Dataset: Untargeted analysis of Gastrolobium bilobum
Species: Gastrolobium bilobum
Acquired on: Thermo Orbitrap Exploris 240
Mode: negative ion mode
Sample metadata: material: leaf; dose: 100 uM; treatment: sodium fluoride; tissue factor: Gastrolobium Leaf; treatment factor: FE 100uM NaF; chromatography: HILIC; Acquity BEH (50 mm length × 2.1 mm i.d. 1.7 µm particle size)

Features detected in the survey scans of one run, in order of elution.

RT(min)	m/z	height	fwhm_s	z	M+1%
1.52	423.100	1.1e5	1	-	-
1.52	267.072	9.7e4	2	-	-
1.52	331.071	6.6e4	1	-	-
1.52	192.879	6.5e4	1	-	-
1.52	233.016	6.1e4	1	-	-
1.52	376.089	1.9e5	1	-	-
1.52	629.128	1.1e5	1	1	32
1.52	268.997	8.4e4	1	-	-
1.52	518.188	7.4e4	2	-	-
1.52	551.180	6.4e4	1	-	-
1.52	93.008	5.1e5	7	-	-
1.52	220.854	1.2e5	1	-	-
1.52	689.139	7.6e4	1	-	-
1.52	222.851	6.3e4	1	-	-
1.52	520.204	6.1e4	2	-	-
1.52	449.203	5.6e4	1	-	-
1.52	553.196	5.4e4	1	-	-
1.52	183.992	2.8e5	30	-	-
1.52	166.051	2.3e5	2	-	-
1.52	240.911	1.1e5	1	-	-
1.52	656.147	1.1e5	1	-	-
1.52	179.958	9.5e4	1	-	-
1.52	161.046	8.5e4	4	-	-
1.52	232.764	8.0e4	8	-	-
1.52	403.092	6.9e4	1	-	-
1.52	281.914	6.7e4	1	-	-
1.52	212.951	5.4e4	1	-	-
1.52	141.868	7.3e4	1	-	-
1.52	317.055	6.5e4	1	-	-
1.53	188.035	4.5e5	1	1	15
1.53	413.218	4.0e5	1	1	23
1.53	459.224	1.5e5	1	-	-
1.53	197.890	1.5e5	5	-	-
1.53	252.051	1.5e5	1	-	-
1.53	370.099	1.2e5	1	-	-
1.53	201.035	7.4e4	2	-	-
1.53	388.841	6.0e4	4	-	-
1.53	155.874	2.2e5	7	-	-
1.54	239.077	2.4e5	28	-	-
1.54	199.038	2.1e5	1	-	-
1.54	323.088	1.7e5	1	1	23
1.54	209.067	1.5e5	2	-	-
1.54	407.110	1.5e5	1	-	-
1.54	418.099	1.1e5	1	-	-
1.54	75.009	1.1e5	10	-	-
1.54	227.060	8.1e4	3	-	-
1.54	244.013	5.9e4	2	-	-
1.54	181.018	5.0e5	3	-	-
1.54	221.067	3.9e5	3	1	8
1.54	386.841	2.4e5	6	-	-
1.54	351.120	1.9e5	2	1	24
1.54	336.859	1.5e5	4	-	-
1.54	401.109	1.3e5	1	-	-
1.54	325.078	1.3e5	4	-	-
1.54	391.080	1.1e5	1	-	-
1.54	363.029	9.5e4	1	-	-
1.54	284.062	3.4e5	1	-	-
1.54	257.043	3.1e5	1	-	-
1.54	259.040	8.4e4	1	-	-
1.54	335.060	6.3e4	1	-	-
1.54	202.929	6.2e4	3	-	-
1.54	371.099	8.5e4	1	-	-
1.54	352.100	5.9e4	1	-	-
1.55	189.034	2.3e5	1	-	-
1.55	362.876	5.7e4	7	-	-
1.55	157.872	1.3e5	7	-	-
1.55	141.868	1.1e5	1	-	-
1.55	143.865	7.4e4	4	-	-
1.55	230.998	6.2e4	6	-	-
1.55	129.976	5.7e4	3	-	-
1.55	247.072	2.9e5	2	-	-
1.55	68.996	1.5e5	7	-	-
1.55	326.830	7.9e4	3	-	-
1.55	366.857	5.8e4	8	-	-
1.55	216.877	1.1e5	5	-	-
1.55	243.171	1.0e5	1	-	-
1.55	388.089	1.0e5	1	-	-
1.55	277.156	9.9e4	1	-	-
1.55	361.070	7.7e4	1	-	-
1.55	199.887	5.7e4	4	-	-
1.55	378.810	5.2e4	2	-	-
1.56	224.804	1.1e5	9	-	-
1.56	168.989	7.8e4	8	-	-
1.56	417.249	7.2e4	1	-	-
1.56	339.838	5.4e5	8	-	-
1.56	252.018	3.8e5	2	-	-
1.56	146.966	2.0e5	6	-	-
1.56	207.919	7.7e4	2	-	-
1.56	229.000	1.0e5	2	-	-
1.56	188.861	8.7e4	7	-	-
1.56	234.761	7.4e4	3	-	-
1.56	61.989	6.7e4	2	-	-
1.56	228.088	6.6e4	2	-	-
1.56	112.015	5.4e4	6	-	-
1.56	185.866	2.3e5	6	-	-
1.56	66.010	1.1e5	3	-	-
1.56	161.876	5.2e4	2	-	-
1.57	214.880	3.3e5	6	-	-
1.57	376.813	1.1e5	3	-	-
1.57	387.166	9.9e4	1	-	-
1.57	212.979	1.3e5	6	-	-
1.57	330.069	5.4e4	1	-	-
1.57	267.073	4.8e5	1	1	9
1.57	129.019	3.7e5	2	-	-
1.57	191.855	3.5e5	6	-	-
1.57	227.054	7.5e4	3	-	-
1.57	335.061	7.1e4	1	-	-
1.57	496.130	1.2e5	1	-	-
1.57	469.112	1.2e5	1	-	-
1.57	226.801	1.0e5	7	-	-
1.57	468.209	8.2e4	1	-	-
1.57	244.083	5.9e4	2	-	-
1.57	191.932	5.7e4	5	-	-
1.57	240.871	5.7e4	5	-	-
1.57	238.870	5.6e4	5	-	-
1.57	342.836	5.6e4	6	-	-
1.57	144.992	5.3e4	5	-	-
1.58	340.838	1.3e5	7	-	-
1.58	479.140	9.7e4	1	-	-
1.58	234.872	6.0e4	3	-	-
1.58	173.004	5.4e4	7	-	-
1.58	180.900	3.0e5	7	-	-
1.58	441.190	9.2e4	1	-	-
1.58	408.823	8.6e4	5	-	-
1.58	197.852	6.5e4	5	-	-
1.58	287.002	6.3e4	6	-	-
1.58	341.835	2.2e5	7	-	-
1.58	451.218	1.7e5	1	-	-
1.58	141.868	1.2e5	4	-	-
1.58	187.856	5.2e4	7	-	-
1.58	161.009	1.4e5	1	-	-
1.58	431.120	5.2e4	1	-	-
1.59	261.055	7.3e4	1	-	-
1.59	356.083	5.3e4	2	-	-
1.59	429.213	7.2e4	1	-	-
1.59	192.053	1.3e5	1	-	-
1.59	231.944	1.2e5	4	-	-
1.59	275.078	1.2e5	1	-	-
1.59	300.094	1.1e5	1	-	-
1.59	285.909	1.0e5	6	-	-
1.59	136.910	9.8e4	6	-	-
1.59	273.075	1.8e5	1	-	-
1.59	563.161	1.2e5	1	-	-
1.59	473.203	9.9e4	1	1	33
1.59	202.929	5.5e4	3	-	-
1.60	147.066	1.9e5	4	-	-
1.60	225.062	6.0e4	3	-	-
1.60	389.182	1.1e5	1	-	-
1.60	438.125	1.3e5	1	-	-
1.60	293.049	9.4e4	3	-	-
1.60	98.972	8.4e4	5	-	-
1.60	337.843	7.6e4	7	-	-
1.60	421.135	7.0e4	1	-	-
1.60	362.084	6.5e4	1	-	-
1.60	378.141	1.2e5	1	-	-
1.60	411.106	1.2e5	1	-	-
1.60	126.881	1.1e5	2	-	-
1.60	267.953	9.1e4	3	-	-
1.60	395.131	8.4e4	1	-	-
1.60	332.135	6.6e4	1	-	-
1.60	299.089	6.1e4	1	-	-
1.60	122.976	5.9e4	2	-	-
1.61	215.033	5.5e5	4	-	-
1.61	89.024	4.6e5	15	-	-
1.61	245.984	1.3e5	7	-	-
1.61	368.112	8.0e4	1	-	-
1.61	348.859	5.6e4	1	-	-
1.61	242.052	2.5e5	3	-	-
1.61	299.919	1.6e5	6	-	-
1.61	170.997	7.4e4	1	-	-
1.61	230.941	6.2e4	4	-	-
1.61	138.860	2.2e5	9	-	-
1.61	153.031	1.5e5	2	-	-
1.61	248.922	1.4e5	5	-	-
1.61	266.090	1.0e5	1	-	-
1.61	325.862	9.4e4	7	-	-
1.61	228.088	9.3e4	2	-	-
1.61	208.935	8.3e4	3	-	-
1.61	256.020	6.3e4	2	-	-
1.61	207.837	6.3e4	1	-	-
1.61	258.916	2.4e5	7	-	-
1.61	335.891	1.6e5	7	-	-
1.61	192.929	1.2e5	6	-	-
1.61	175.061	7.7e4	2	-	-
1.62	197.067	4.0e5	2	-	-
1.62	151.061	3.3e5	1	-	-
1.62	358.099	2.2e5	1	-	-
1.62	217.030	1.7e5	4	-	-
1.62	265.054	1.6e5	2	-	-
1.62	179.056	1.2e5	4	-	-
1.62	157.931	1.1e5	4	-	-
1.62	351.120	7.6e4	1	-	-
1.62	96.970	6.5e4	1	-	-
1.62	178.815	5.4e4	7	-	-
1.62	262.976	5.3e4	7	-	-
1.62	230.766	5.1e4	5	-	-
1.62	214.057	2.5e5	1	-	-
1.62	273.891	1.3e5	4	-	-
1.62	226.012	1.2e5	14	-	-
1.62	344.979	1.1e5	3	-	-
